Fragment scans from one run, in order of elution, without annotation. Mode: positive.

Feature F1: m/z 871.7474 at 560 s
59.0651: 5
195.0333: 11
277.2185: 29
279.2321: 7
561.4810: 13
562.4809: 16
574.4946: 6
575.4952: 11
575.5205: 5
577.5144: 31
589.4823: 100
591.4961: 13
591.5173: 10
615.5011: 85
665.4322: 20
813.6044: 11
853.7402: 12
855.6455: 23

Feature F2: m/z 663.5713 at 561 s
277.2089: 3
295.2258: 9
295.2411: 2
369.3488: 17
369.3767: 1
383.1427: 11
439.2009: 8
495.2646: 32
551.3297: 24
607.3770: 10
607.4009: 17
663.5684: 100

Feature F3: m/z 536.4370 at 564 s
119.0886: 14
133.1106: 24
157.1033: 10
161.1367: 13
171.1117: 7
209.1362: 15
211.1504: 15
269.2232: 4
281.0489: 30
287.1740: 9
375.3037: 10
444.3737: 27
467.3733: 22
536.4394: 100

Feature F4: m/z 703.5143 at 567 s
151.1497: 6
184.0710: 4
347.2514: 23
359.2666: 9
367.2406: 3
421.2750: 3
509.3028: 25
703.5140: 100

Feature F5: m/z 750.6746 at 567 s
339.2868: 3
451.3763: 9
453.3925: 8
477.3953: 25
479.4095: 22
491.4001: 4
493.4243: 15
494.4930: 5
505.4198: 7
505.4479: 3
507.4431: 8
521.4536: 13
535.4772: 4
549.4882: 100
563.4954: 4
577.5245: 17
589.5313: 3
591.5289: 3

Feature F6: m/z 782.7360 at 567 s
184.0723: 100
264.2664: 6
280.2633: 4
495.4466: 4
502.4940: 5
523.4678: 13
523.4896: 6
551.5032: 91
551.5389: 4
599.5003: 9
723.4917: 26
747.6226: 10
765.6750: 6
782.7418: 21

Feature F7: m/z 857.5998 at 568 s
184.0714: 7
195.0360: 100
323.0919: 6
522.2773: 7
584.4254: 6
663.5695: 18
674.5222: 10
762.4932: 17
762.5180: 8
774.5325: 18
774.5768: 6
792.5540: 14
792.5749: 14
795.6075: 7
822.6410: 29
840.6517: 7
843.6401: 13
857.5967: 56

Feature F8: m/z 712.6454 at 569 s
131.1049: 2
239.2359: 2
343.2227: 2
344.2293: 4
411.3415: 11
439.3774: 100
467.3950: 3
467.4086: 12
523.4884: 7
551.5001: 34
579.5424: 8
579.5708: 2
712.6425: 90

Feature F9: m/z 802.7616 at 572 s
502.3994: 13
503.4034: 16
505.4273: 18
507.4430: 16
520.5081: 25
522.5250: 34
528.4154: 14
529.4139: 21
540.5361: 10
543.4413: 13
551.5044: 13
577.5218: 12
578.5247: 48
579.5243: 60
601.5166: 13
784.7527: 13
785.6689: 9
802.7621: 100

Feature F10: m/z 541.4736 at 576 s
121.0997: 20
159.1151: 4
282.0561: 15
349.2901: 11
541.4786: 100

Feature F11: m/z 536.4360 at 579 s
69.0751: 7
121.1000: 11
145.1006: 19
169.1005: 13
171.1147: 7
183.1140: 12
187.1510: 9
223.1452: 15
233.1398: 15
255.2120: 9
259.1459: 7
273.1643: 7
326.9774: 9
375.3046: 17
444.3844: 16
467.3643: 18
519.1457: 12
536.4407: 100

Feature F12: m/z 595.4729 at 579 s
121.1016: 2
145.0977: 5
335.2626: 6
355.0713: 3
401.1957: 100
401.2217: 25

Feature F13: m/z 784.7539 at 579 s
184.0728: 100
264.2680: 11
502.5079: 12
782.1107: 9
784.7567: 89

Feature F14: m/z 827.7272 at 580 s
161.1331: 5
162.1360: 1
525.3947: 10
526.3996: 16
527.4114: 13
528.4135: 23
529.4269: 7
530.4292: 14
603.5358: 32
604.5394: 100
795.6488: 3

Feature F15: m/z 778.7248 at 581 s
221.0480: 26
473.3322: 30
479.4089: 46
481.4251: 77
493.4245: 21
505.4228: 53
507.4415: 43
519.4374: 54
521.4600: 19
522.5209: 20
533.4559: 30
535.4692: 34
547.4680: 16
561.4878: 54
575.5034: 37
603.5333: 15
743.6190: 100
761.6384: 16

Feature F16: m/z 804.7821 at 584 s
505.4254: 21
507.4409: 100
519.4399: 20
522.5255: 25
531.4421: 10
533.4578: 30
540.5325: 9
545.4563: 41
547.4708: 17
559.4722: 24
561.4874: 37
573.4906: 19
575.5040: 9
587.5050: 22
601.5204: 17
786.7716: 12
787.6813: 18
804.7801: 47

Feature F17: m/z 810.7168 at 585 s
184.0737: 87
523.4713: 75
529.4225: 4
537.4504: 10
549.4857: 9
549.5018: 4
551.5048: 100
565.4676: 5
579.5321: 14
579.5516: 4
627.5320: 5
751.5488: 4
775.5915: 4
793.6954: 4
808.0032: 6
808.0504: 5
808.0746: 4
808.1096: 5

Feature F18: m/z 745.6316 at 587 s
124.9966: 1
184.0706: 4
405.2934: 1
439.3794: 2
467.4103: 12
545.4390: 5
604.5424: 5
667.4943: 3
668.1742: 4
745.6296: 100

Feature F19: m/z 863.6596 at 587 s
339.2903: 1
548.4708: 1
550.4994: 3
575.5054: 6
576.5032: 10
592.4366: 2
594.4573: 2
603.5286: 1
603.5457: 3
604.5340: 5
604.5508: 3
746.4704: 2
848.6814: 20
848.7238: 2
860.8517: 2
863.6555: 100

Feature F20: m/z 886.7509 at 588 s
265.2553: 1
313.2722: 3
339.2897: 1
549.4926: 1
551.5019: 6
573.4875: 3
575.5026: 42
577.5176: 76
587.4647: 2
595.4757: 1
599.5023: 6
601.5164: 6
603.5316: 5
613.4758: 1
613.4985: 2
851.7147: 4
869.7229: 19
886.7458: 100

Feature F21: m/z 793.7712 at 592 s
493.4258: 22
494.4290: 35
495.4413: 58
496.4440: 92
519.4408: 50
520.4446: 100
521.4575: 23
522.4598: 45
524.4755: 9
547.4722: 34
548.4750: 84
549.4898: 10
550.4915: 24
575.5029: 29
576.5062: 76
577.5203: 12
578.5214: 41
776.6886: 7

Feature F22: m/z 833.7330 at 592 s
59.0635: 3
536.4827: 3
537.4620: 2
545.4562: 1
547.4625: 3
548.4643: 1
550.4991: 3
561.4877: 2
563.5040: 2
573.4852: 2
576.4983: 3
577.5046: 2
579.4962: 2
588.4945: 1
601.5192: 2
603.5206: 2
815.6638: 2
833.7250: 100

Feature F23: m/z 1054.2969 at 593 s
147.0684: 1
184.0717: 6
184.0848: 1
207.0403: 1
221.0796: 5
266.9977: 3
281.0523: 4
299.0761: 2
341.0182: 1
355.0701: 16
429.0881: 11
429.1097: 6
503.1061: 16
577.1318: 4
874.6920: 11
959.7060: 3
1037.3020: 4
1054.3000: 100

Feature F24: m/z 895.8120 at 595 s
287.2378: 7
337.2757: 9
573.4885: 57
574.4921: 100
575.5040: 14
576.5063: 24
595.4739: 7
596.4770: 15
597.4889: 23
598.4916: 46
599.5045: 17
600.5068: 36
601.5206: 7
602.5213: 12
623.5026: 15
624.5067: 37
878.7333: 65
892.9197: 8

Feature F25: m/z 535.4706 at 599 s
95.0818: 3
109.1079: 5
182.0537: 4
197.0830: 45
535.4721: 100

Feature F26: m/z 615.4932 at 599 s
119.0987: 1
121.0952: 1
135.1183: 4
217.1962: 12
235.2064: 2
367.2839: 3
381.2985: 2
421.0897: 3
490.0407: 5
564.3295: 5
615.5002: 100

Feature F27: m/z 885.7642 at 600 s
59.0639: 2
562.4955: 1
563.5046: 2
564.4971: 1
573.4794: 1
573.5020: 2
575.5015: 1
591.5452: 1
595.4785: 4
597.4855: 2
599.4999: 3
599.5449: 1
605.5089: 5
619.4790: 2
621.4900: 2
868.7445: 1
875.7065: 49
885.7607: 100

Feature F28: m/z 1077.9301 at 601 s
184.0731: 15
195.0351: 1
599.5005: 1
621.4795: 1
795.6819: 3
797.6888: 1
883.7382: 2
925.7260: 14
1050.6813: 1
1074.4756: 1
1074.5154: 1
1077.9304: 100

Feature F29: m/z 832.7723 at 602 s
263.2366: 3
533.4568: 19
535.4731: 100
537.4881: 15
545.4584: 4
547.4729: 28
549.4886: 11
550.5568: 7
559.4734: 37
561.4890: 65
563.5023: 8
573.4879: 72
575.5043: 28
587.5046: 24
589.5198: 5
601.5211: 7
797.7042: 4
815.7116: 15

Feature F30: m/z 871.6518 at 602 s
243.2118: 5
261.2202: 9
313.2739: 7
337.2745: 6
571.4714: 9
572.4744: 12
573.4874: 43
574.4908: 65
575.5034: 64
576.5070: 100
597.4885: 40
598.4911: 71
599.5023: 14
600.5065: 22
602.5219: 6
836.7222: 10
853.7287: 11
854.7331: 64

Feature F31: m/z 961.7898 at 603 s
59.0656: 5
59.0776: 2
577.5225: 2
605.5487: 2
799.6750: 2
875.7067: 4
876.7139: 99
876.7700: 2
901.7232: 29
901.7581: 5
901.7874: 1
903.7294: 8
903.7587: 6
914.7210: 4
914.7359: 5
926.7708: 2
944.8049: 2
961.8015: 100

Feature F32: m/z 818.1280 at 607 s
264.2719: 35
549.4892: 100

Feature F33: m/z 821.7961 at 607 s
211.2051: 2
263.2369: 3
521.4570: 20
522.4604: 33
523.4723: 45
524.4756: 75
547.4725: 52
548.4761: 100
549.4879: 19
550.4913: 40
575.5035: 35
576.5076: 80
577.5176: 7
578.5227: 15
604.5364: 5
786.7052: 2
804.7164: 6
819.1375: 4

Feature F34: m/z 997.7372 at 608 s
116.9683: 9
195.0354: 100
549.4803: 16
549.4994: 9
551.4982: 25
575.5151: 14
597.4939: 29
599.4954: 9
603.5384: 17
649.5208: 20
650.5093: 16
650.5298: 8
651.5258: 14
651.5769: 13
652.5444: 18
851.7324: 23
852.7271: 13
928.7574: 9

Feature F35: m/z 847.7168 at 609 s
263.2365: 4
313.2733: 2
547.4720: 25
548.4752: 43
549.4875: 64
550.4907: 100
552.5062: 3
573.4876: 49
574.4910: 94
575.5025: 45
576.5061: 87
577.5189: 3
578.5220: 7
601.5192: 19
602.5226: 43
812.7211: 4
830.7316: 22
845.0628: 4

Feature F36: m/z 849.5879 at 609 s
547.4727: 20
548.4739: 35
549.4836: 60
550.4890: 100
551.4933: 42
552.4953: 17
573.4877: 32
574.4910: 64
575.4969: 65
576.5056: 86
577.5103: 34
578.5134: 19
601.5164: 8
602.5245: 28
603.5250: 20
604.5262: 7
831.7307: 9
847.7572: 7

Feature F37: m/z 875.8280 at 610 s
263.2365: 4
264.2404: 3
573.4857: 9
574.4913: 17
575.4981: 52
576.5040: 75
577.5096: 100
578.5127: 76
579.5257: 2
599.5024: 11
600.5062: 25
601.5116: 57
602.5155: 57
603.5261: 31
604.5287: 28
840.7481: 5
857.7479: 3
858.7545: 53

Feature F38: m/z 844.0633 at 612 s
575.5078: 12
587.4984: 36
601.5161: 60
631.9911: 62
840.7106: 100

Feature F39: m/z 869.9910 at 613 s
262.2522: 22
264.2598: 46
264.2748: 14
265.2729: 100
266.2739: 27
266.2973: 9
365.3601: 11
574.5117: 27
575.4977: 7
575.5248: 20
587.6021: 74
588.5908: 86
589.5976: 47
589.6234: 51
613.6155: 14
615.6158: 28
851.7037: 32

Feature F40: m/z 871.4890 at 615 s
261.2240: 2
264.2688: 5
339.2892: 2
573.5065: 13
575.5039: 22
575.5269: 2
577.5077: 2
577.5235: 14
578.5166: 1
599.5015: 30
855.7426: 7
866.7339: 100
866.8270: 2

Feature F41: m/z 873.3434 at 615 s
243.2102: 5
261.2215: 8
263.2355: 3
313.2738: 8
339.2901: 6
549.4879: 4
573.4881: 61
574.4910: 3
575.5037: 91
576.5090: 6
577.5192: 95
578.5239: 4
599.5038: 100
600.5067: 6
601.5184: 20
837.7385: 7
855.7444: 41
856.7508: 4

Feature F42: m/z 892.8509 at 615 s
262.2526: 14
264.2682: 6
392.3914: 1
549.4918: 2
575.5045: 4
576.5095: 2
577.5201: 19
603.5292: 2
605.5501: 2
612.5060: 2
612.6055: 19
619.5339: 2
636.6219: 2
827.6793: 1
857.7030: 2
874.8672: 3
890.0062: 1
892.8484: 100

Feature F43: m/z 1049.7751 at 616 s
116.9699: 5
195.0358: 100
854.7690: 5
878.7603: 5
891.7164: 5
903.7259: 4
905.7392: 5
1049.7727: 78

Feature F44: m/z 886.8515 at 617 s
263.2363: 3
265.2528: 1
339.2891: 2
573.4897: 2
575.5029: 2
577.5207: 2
587.5042: 70
589.5198: 100
591.5350: 4
599.5043: 31
601.5200: 65
603.5345: 5
606.6219: 2
613.5193: 3
615.5342: 3
851.7501: 2
869.7617: 27
883.9697: 3

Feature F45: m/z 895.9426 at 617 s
578.5111: 13
579.5208: 5
580.5216: 10
587.5002: 66
589.5186: 100
597.4776: 9
599.5031: 28
599.5385: 5
601.5148: 55
601.5392: 12
603.5513: 8
607.5680: 9
614.5955: 9
615.5975: 7
829.7269: 6
869.7475: 5
869.8099: 5
878.7231: 7

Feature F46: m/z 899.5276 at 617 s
339.2896: 11
549.4872: 9
575.5037: 38
576.5081: 16
577.5178: 31
578.5231: 18
597.4877: 14
599.5003: 98
600.5080: 57
601.5189: 100
602.5223: 48
603.5372: 78
604.5383: 47
625.5182: 56
626.5238: 25
627.5330: 12
881.7576: 50
882.7659: 63

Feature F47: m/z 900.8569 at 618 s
339.2897: 8
575.5027: 11
576.5069: 29
577.5132: 37
578.5228: 33
579.5269: 33
598.4908: 9
599.5005: 31
600.5077: 72
601.5130: 96
602.5235: 61
603.5287: 88
604.5391: 49
605.5416: 58
626.5226: 30
627.5275: 38
865.7567: 13
883.7682: 100

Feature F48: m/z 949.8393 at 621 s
203.1809: 10
269.2275: 8
287.2382: 10
341.3058: 23
601.5203: 9
602.5232: 13
603.5341: 53
604.5427: 92
625.5219: 12
626.5220: 11
627.5378: 60
628.5405: 100
647.5034: 17
648.5081: 42
650.5229: 21
651.5367: 8
652.5391: 18
932.7838: 57

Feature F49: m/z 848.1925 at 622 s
263.2413: 3
265.2534: 2
313.3002: 2
547.4706: 6
547.8623: 1
549.4875: 38
551.5032: 48
551.5349: 5
552.5171: 4
573.6973: 2
575.5018: 100
576.1461: 2
576.5110: 2
577.5166: 35
578.5238: 1
603.5386: 10
831.7458: 2
846.0796: 3

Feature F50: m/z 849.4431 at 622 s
239.2369: 2
263.2388: 3
313.2727: 2
547.4717: 2
549.4866: 35
550.4902: 9
551.5035: 52
552.5079: 13
575.5042: 100
576.3147: 1
576.5071: 31
577.5189: 28
578.5230: 8
603.5383: 4
604.5403: 2
831.7458: 3
847.0930: 2
847.1180: 1

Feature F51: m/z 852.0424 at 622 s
240.2387: 2
314.2784: 2
549.4850: 4
550.4908: 16
551.4960: 33
552.5034: 49
553.5099: 48
554.5135: 35
575.5001: 10
576.5077: 50
577.5106: 100
578.5143: 97
579.5247: 22
580.5287: 18
604.5429: 3
605.5420: 6
606.5450: 5
834.7621: 3

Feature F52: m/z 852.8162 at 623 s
239.2386: 10
550.4782: 3
550.5027: 17
550.7452: 3
551.4948: 25
552.4868: 7
552.5095: 21
553.5081: 52
554.5144: 31
555.5208: 20
575.5064: 6
576.5092: 20
577.5024: 57
578.5139: 100
579.5198: 48
580.5336: 22
581.5306: 6
607.5444: 7

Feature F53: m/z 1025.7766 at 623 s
108.9278: 2
116.9703: 7
134.9832: 1
168.9834: 3
195.0352: 100
195.0587: 3
601.5283: 9
625.5167: 2
880.7290: 4
880.7435: 6
907.7613: 25
907.7864: 4
907.8127: 13
1007.9612: 4

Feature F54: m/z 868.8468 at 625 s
236.2361: 1
262.2510: 10
264.2699: 8
364.3648: 1
392.3941: 2
527.4846: 1
575.5147: 1
584.5737: 2
586.5875: 5
586.6111: 1
588.6119: 1
601.5209: 1
612.6074: 10
614.6157: 3
614.6392: 1
857.7603: 4
866.1042: 2
868.8486: 100

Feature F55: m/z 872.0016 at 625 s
262.2525: 17
263.2517: 8
264.2540: 13
264.2689: 30
265.2750: 19
392.3878: 10
574.4832: 19
575.5074: 28
576.4922: 19
576.5101: 19
588.6085: 32
589.5272: 28
591.5022: 19
598.4733: 6
614.6173: 100
615.4916: 6
615.6141: 39
868.8467: 8

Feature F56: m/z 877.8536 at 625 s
263.2376: 2
264.2401: 3
265.2491: 3
575.5035: 11
576.5076: 45
577.5118: 87
578.5175: 100
579.5268: 75
580.5286: 57
601.5211: 9
602.5233: 43
603.5262: 84
604.5299: 76
605.5417: 7
606.5457: 6
842.7554: 3
860.7706: 24
875.0042: 3

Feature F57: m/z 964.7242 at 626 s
599.5142: 5
623.5056: 7
624.5273: 2
643.5475: 3
879.7442: 96
882.7625: 2
906.7053: 2
906.7616: 33
906.7977: 2
947.7952: 1
964.7252: 100

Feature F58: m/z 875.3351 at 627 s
239.2383: 3
263.2361: 4
313.2741: 4
339.2894: 3
551.5015: 6
563.5029: 5
573.4861: 9
575.5037: 85
576.5048: 8
577.5184: 100
578.5251: 7
579.5337: 10
601.5189: 94
602.5233: 7
603.5342: 15
856.8441: 3
857.7584: 12
871.9887: 2

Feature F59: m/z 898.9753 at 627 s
265.2758: 7
287.2380: 8
313.2734: 9
339.2914: 7
551.5031: 54
575.5127: 9
577.5186: 79
597.4806: 6
599.5010: 84
601.5193: 100
603.5468: 15
616.5998: 11
618.6187: 9
625.5174: 52
634.6146: 8
863.7540: 7
881.7518: 45
895.9573: 6

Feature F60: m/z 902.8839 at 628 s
577.5170: 11
578.5223: 18
579.5250: 16
599.5031: 8
600.5064: 24
601.5145: 50
602.5223: 73
603.5273: 100
604.5384: 64
605.5419: 72
606.5525: 7
607.5563: 8
627.5334: 6
628.5374: 17
629.5414: 23
867.7710: 8
885.7817: 49
899.9412: 5

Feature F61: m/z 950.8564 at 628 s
265.2530: 2
295.2431: 3
313.2516: 6
339.2897: 4
341.3033: 2
603.5348: 100
605.5476: 21
625.5213: 2
627.5344: 7
629.5483: 15
631.5662: 2
649.5176: 17
651.5342: 33
653.5484: 7
677.5520: 2
915.7797: 2
933.7898: 23
947.8148: 2

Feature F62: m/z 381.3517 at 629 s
81.0737: 8
95.0972: 16
107.0861: 6
118.9813: 7
159.1188: 6
161.1313: 4
195.0350: 15
201.1658: 4
203.1775: 9
255.2059: 2
303.9743: 49
303.9900: 7
321.0058: 19
381.3512: 100

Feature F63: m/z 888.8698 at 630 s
263.2370: 3
265.2522: 2
327.2895: 2
339.2893: 2
563.5051: 1
575.5043: 14
577.5192: 5
587.5030: 6
589.5193: 100
591.5344: 80
601.5193: 81
603.5348: 31
615.5351: 20
617.5498: 2
629.5505: 1
853.7669: 2
871.7764: 16
885.9720: 4

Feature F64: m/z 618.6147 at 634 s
250.2545: 9
252.2680: 4
264.2687: 50
268.2610: 1
600.6147: 15
618.6161: 100

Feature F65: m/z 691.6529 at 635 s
135.1167: 3
147.1164: 4
149.1337: 1
161.1318: 5
162.1359: 2
175.1481: 2
189.1645: 2
203.1787: 1
215.1792: 2
233.2251: 1
243.2122: 2
244.2135: 1
259.2388: 1
287.2708: 2
288.2779: 2
369.3521: 79
370.3556: 100
674.5955: 2

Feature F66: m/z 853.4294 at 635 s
95.0865: 2
109.1115: 3
241.2426: 5
550.5016: 4
551.4950: 32
551.5265: 2
552.5012: 56
553.5142: 56
577.5039: 6
577.5257: 4
577.5423: 11
577.5573: 4
578.5213: 95
579.5277: 100
580.5317: 16
581.5472: 5

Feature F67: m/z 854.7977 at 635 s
551.5073: 10
553.5085: 20
553.5222: 7
554.5130: 13
555.5134: 12
578.5117: 2
578.5339: 3
579.5201: 18
580.5016: 1
580.5259: 43
581.5149: 6
581.5402: 18
854.8057: 100

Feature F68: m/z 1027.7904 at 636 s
116.9692: 15
168.9828: 5
195.0354: 100
577.5029: 8
577.5248: 5
603.5395: 38
907.7877: 18
937.5850: 25
957.7698: 42
957.7949: 6
967.7744: 10

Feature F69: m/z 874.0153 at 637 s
572.4575: 11
573.4693: 13
574.5012: 11
575.5052: 41
576.5106: 100
576.6152: 13
577.5346: 11
578.5225: 11
591.5347: 56
599.5099: 40
600.5057: 66
600.5452: 13
601.5447: 17
602.5170: 17
603.5287: 29
856.6940: 10
856.7479: 71
870.7589: 78

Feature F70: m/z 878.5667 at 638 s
263.2369: 2
265.2581: 2
314.2813: 2
575.4986: 9
576.5084: 24
576.6912: 2
577.5165: 55
578.5230: 100
579.5250: 53
580.5375: 16
581.5394: 10
603.5342: 28
604.5387: 81
605.5407: 40
605.7330: 3
861.7884: 4
876.0174: 3
876.8054: 2

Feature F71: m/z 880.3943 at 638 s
550.4814: 6
576.5113: 12
577.5245: 19
578.5197: 67
579.5325: 100
580.5271: 89
581.5391: 22
604.5303: 6
604.5486: 16
605.5396: 62
606.5379: 52

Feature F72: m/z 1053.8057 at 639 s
116.9703: 11
184.0774: 10
195.0347: 100
625.5673: 9
917.8146: 6
1018.8546: 6
1018.8749: 9
1053.8146: 83

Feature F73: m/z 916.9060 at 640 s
575.5096: 2
589.5178: 6
591.5341: 8
601.5175: 8
603.5355: 44
615.5370: 3
617.5513: 100
619.5668: 15
629.5505: 12
631.5682: 4
632.6321: 3
634.6475: 15
643.5645: 3
645.5867: 2
898.8916: 10
899.8083: 8
907.7717: 11
916.9035: 28

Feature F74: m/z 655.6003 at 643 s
147.1159: 1
161.1351: 1
257.2312: 1
259.2453: 1
287.2568: 16
369.3517: 11
653.4920: 2
655.5996: 100

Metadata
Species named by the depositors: Homo sapiens/Rattus norvegicus
Study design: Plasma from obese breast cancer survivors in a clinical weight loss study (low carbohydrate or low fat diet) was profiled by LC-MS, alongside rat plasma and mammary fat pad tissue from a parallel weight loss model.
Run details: method: QTOF positive mode
Study: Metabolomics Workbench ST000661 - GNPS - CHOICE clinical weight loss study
